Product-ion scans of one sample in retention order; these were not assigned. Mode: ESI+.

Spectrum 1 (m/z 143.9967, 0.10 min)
m/z 83.9297(4), 84.9597(100), 97.0074(8), 102.9479(5), 102.9701(16), 120.0235(26), 120.9808(7), 121.9665(3), 122.0192(27).

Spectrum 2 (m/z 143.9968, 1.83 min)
m/z 84.9598(100), 86.0966(6), 97.0077(8), 102.9701(17), 120.0235(34), 120.9813(6), 122.0190(31).

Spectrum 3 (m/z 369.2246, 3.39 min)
m/z 65.9587(5), 81.9263(6), 86.0967(15), 110.0047(7), 177.0548(7), 326.8219(7), 369.2251(100).

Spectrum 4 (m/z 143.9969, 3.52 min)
m/z 84.9598(100), 86.0966(3), 97.0077(18), 102.9703(18), 103.0543(9), 120.0235(39), 120.9808(3), 121.9660(27), 122.0192(70).

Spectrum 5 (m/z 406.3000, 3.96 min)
m/z 64.9777(4), 81.0700(3), 129.0308(3), 158.9635(6), 195.9893(3), 271.1028(11), 406.2950(100).

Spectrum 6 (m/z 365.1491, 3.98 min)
m/z 231.0292(12), 249.0390(6), 272.0175(7), 301.1062(38), 319.1172(100), 320.1207(7), 324.1225(19), 342.0950(6), 342.1339(26).

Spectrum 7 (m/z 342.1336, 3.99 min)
m/z 70.0655(4), 99.8630(4), 121.0992(4), 231.0283(8), 249.0390(6), 254.0694(15), 301.1072(42), 319.1168(100), 320.1179(6), 324.1230(19), 342.1337(23).

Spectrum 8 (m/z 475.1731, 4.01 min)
m/z 134.1760(3), 142.9382(38), 262.9346(3), 293.0147(3), 416.4234(3), 475.1729(100).

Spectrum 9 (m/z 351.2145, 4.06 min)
m/z 122.1369(5), 226.0813(45), 290.2194(7), 335.7734(5), 351.2148(100).

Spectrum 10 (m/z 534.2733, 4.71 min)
m/z 447.2402(38), 465.2517(100), 465.3712(7), 466.2567(12), 493.2503(9), 511.2592(8).

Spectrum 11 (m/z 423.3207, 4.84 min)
m/z 52.0552(4), 67.9529(4), 69.0700(8), 81.0702(11), 95.0856(9), 95.9931(5), 98.0601(5), 114.0913(48), 115.0869(37), 131.0853(6), 131.1178(45), 147.1165(5), 157.0972(35), 159.1156(6), 189.1642(5), 229.1947(18), 244.1497(5), 257.1905(34), 319.2790(5), 387.3026(12), 405.3117(55), 423.3186(100).

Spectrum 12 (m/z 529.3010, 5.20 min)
m/z 57.0156(4), 82.0758(5), 155.8391(6), 180.1015(69), 303.1691(29), 334.1397(13), 389.3303(7), 404.2174(100), 405.2196(10), 411.2050(8).

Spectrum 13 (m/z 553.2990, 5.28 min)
m/z 145.0029(3), 148.0737(21), 202.0840(100), 203.0869(4), 327.1664(23).

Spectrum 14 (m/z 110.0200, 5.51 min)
m/z 67.0546(6), 72.9375(4), 77.9989(10), 87.0041(100), 96.0092(9).

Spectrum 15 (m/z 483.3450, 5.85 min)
m/z 66.9918(4), 104.1071(16), 151.1314(4), 184.0735(56), 185.0766(5), 250.0782(4), 352.9323(4), 423.1882(7), 483.3449(100).

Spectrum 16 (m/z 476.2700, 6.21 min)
m/z 120.9666(10), 150.9426(6), 164.8635(6), 176.9924(7), 195.0023(8), 239.7350(8), 251.0278(8), 313.2736(38), 415.2218(24), 433.2331(100), 476.2758(13).

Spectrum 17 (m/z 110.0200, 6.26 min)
m/z 67.0545(6), 72.9374(4), 77.9989(11), 86.0064(3), 87.0041(100), 96.0092(10).

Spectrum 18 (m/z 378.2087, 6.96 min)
m/z 335.1659(39), 337.1816(100), 338.1845(11), 353.1757(8), 355.1926(53).

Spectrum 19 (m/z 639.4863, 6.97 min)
m/z 107.9775(4), 155.0111(5), 225.0565(6), 288.0162(5), 313.2752(5), 321.2103(37), 339.2204(100), 340.2243(7), 357.2308(59), 375.2422(7).

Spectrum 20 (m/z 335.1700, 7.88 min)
m/z 55.9348(3), 67.0545(1), 72.9373(10), 73.9877(2), 81.0701(2), 90.9476(4), 128.9633(2), 141.0012(2), 178.9790(2), 237.0570(8), 281.0997(4), 283.1138(7), 297.8099(2), 329.1193(3), 331.1357(15), 333.1508(34), 335.1664(100).

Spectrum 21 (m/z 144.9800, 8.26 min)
m/z 62.9294(17), 103.9555(14), 121.9661(100), 144.9820(5).

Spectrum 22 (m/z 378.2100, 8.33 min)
m/z 72.9375(5), 237.0579(4), 333.1512(9), 335.1663(46), 336.1716(6), 337.1823(100), 338.1852(14), 353.1778(6), 355.1931(77), 356.1967(10).

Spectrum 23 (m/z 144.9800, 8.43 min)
m/z 62.9294(20), 103.9556(14), 121.9661(100), 144.9819(3).

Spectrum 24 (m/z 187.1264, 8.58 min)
m/z 83.0856(7), 88.0215(72), 104.8808(6), 122.9644(62), 145.9803(15), 187.1230(100).

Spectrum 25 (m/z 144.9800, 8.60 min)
m/z 62.9294(19), 103.9556(13), 121.9661(100), 144.9822(3).

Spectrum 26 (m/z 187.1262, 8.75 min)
m/z 83.0856(15), 88.0216(62), 122.9643(67), 145.9808(12), 187.1235(100).

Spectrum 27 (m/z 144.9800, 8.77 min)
m/z 62.9294(22), 103.9555(15), 121.9660(100), 144.9821(5).

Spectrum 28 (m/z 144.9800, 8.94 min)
m/z 62.9294(21), 103.9555(14), 120.9649(4), 121.9661(100), 144.9819(4).

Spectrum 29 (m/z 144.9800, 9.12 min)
m/z 62.9295(19), 103.9555(13), 120.9648(5), 121.9661(100), 144.9821(4).

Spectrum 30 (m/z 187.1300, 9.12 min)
m/z 83.0857(18), 88.0215(100), 122.9645(95), 145.9803(15).

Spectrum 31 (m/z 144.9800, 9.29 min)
m/z 62.9295(20), 103.9556(14), 121.9662(100), 144.9825(3).

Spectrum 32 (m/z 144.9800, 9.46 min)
m/z 62.9294(20), 103.9554(12), 120.9647(3), 121.9660(100), 144.9819(5).

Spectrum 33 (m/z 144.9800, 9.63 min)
m/z 62.9295(20), 103.9556(15), 120.9649(5), 121.9662(100), 144.9825(4).

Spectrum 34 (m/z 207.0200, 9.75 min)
m/z 115.9640(100), 133.9748(28), 165.9905(4), 184.0018(10).

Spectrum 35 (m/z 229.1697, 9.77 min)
m/z 62.0435(5), 68.0546(6), 188.9284(6), 229.1695(100).

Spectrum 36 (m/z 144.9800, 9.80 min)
m/z 62.9295(18), 103.9555(12), 120.9648(5), 121.9661(100), 144.9823(4).

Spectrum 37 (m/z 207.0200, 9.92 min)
m/z 115.9641(100), 116.9718(3), 133.9747(32), 156.9907(3), 165.9913(3), 184.0015(9).

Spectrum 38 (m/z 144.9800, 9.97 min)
m/z 62.9294(23), 103.9556(14), 120.9647(3), 121.9661(100), 144.9821(4).

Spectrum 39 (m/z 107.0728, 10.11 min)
m/z 62.0844(6), 79.0543(9), 88.0654(6), 107.0731(100).

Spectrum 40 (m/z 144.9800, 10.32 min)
m/z 62.9295(16), 103.9556(11), 121.9661(100).

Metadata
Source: Rattus norvegicus
Acquired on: Q Exactive
Preparation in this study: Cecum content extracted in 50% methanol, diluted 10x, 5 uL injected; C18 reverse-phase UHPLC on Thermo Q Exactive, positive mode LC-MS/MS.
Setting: site NY
Material: cecum
Extract: 50% MeOH
Method: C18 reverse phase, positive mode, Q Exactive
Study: CMI - SEED - Cecum Metabolomics
Tags: rat, cecum, SEED, CMI
